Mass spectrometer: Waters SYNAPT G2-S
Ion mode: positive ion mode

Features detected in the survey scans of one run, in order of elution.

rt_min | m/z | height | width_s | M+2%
11.87 | 186.127 | 3.4e2 | 40 | -
11.87 | 178.120 | 3.2e2 | 36 | -
11.87 | 271.116 | 2.8e2 | 87 | -
11.87 | 356.191 | 2.8e2 | 64 | -
11.87 | 435.165 | 2.8e2 | 112 | -
11.87 | 426.827 | 2.5e2 | 44 | -
11.93 | 425.133 | 5.0e2 | 40 | -
11.93 | 325.142 | 3.9e2 | 16 | -
11.93 | 786.824 | 3.8e2 | 84 | -
11.93 | 441.105 | 3.7e2 | 33 | -
11.93 | 493.121 | 3.5e2 | 36 | -
11.93 | 546.819 | 3.5e2 | 35 | -
11.93 | 360.363 | 3.0e2 | 128 | -
11.93 | 318.123 | 2.8e2 | 48 | -
11.93 | 127.086 | 2.6e2 | 76 | -
11.93 | 232.154 | 2.2e2 | 40 | -
11.93 | 257.100 | 1.9e2 | 28 | -
11.93 | 161.019 | 1.9e2 | 31 | -
11.98 | 315.177 | 1.1e3 | 225 | -
11.98 | 301.162 | 8.7e2 | 242 | -
11.98 | 355.151 | 5.8e2 | 24 | -
11.98 | 326.374 | 4.3e2 | 48 | -
11.98 | 191.129 | 4.2e2 | 152 | -
11.98 | 180.067 | 3.4e2 | 28 | -
11.98 | 445.165 | 3.3e2 | 51 | -
11.98 | 241.106 | 3.2e2 | 20 | -
11.98 | 161.107 | 2.8e2 | 24 | -
11.98 | 188.118 | 2.2e2 | 28 | -
12.06 | 138.103 | 1.1e3 | 221 | -
12.06 | 187.094 | 6.1e2 | 168 | -
12.06 | 164.118 | 5.4e2 | 213 | -
12.06 | 313.162 | 5.2e2 | 64 | -
12.06 | 640.823 | 4.4e2 | 33 | -
12.06 | 259.151 | 3.9e2 | 135 | -
12.06 | 136.048 | 3.4e2 | 89 | -
12.06 | 178.098 | 2.8e2 | 76 | -
12.06 | 166.134 | 2.8e2 | 80 | -
12.06 | 123.100 | 2.7e2 | 24 | -
12.06 | 133.087 | 2.6e2 | 72 | -
12.06 | 231.085 | 2.4e2 | 64 | -
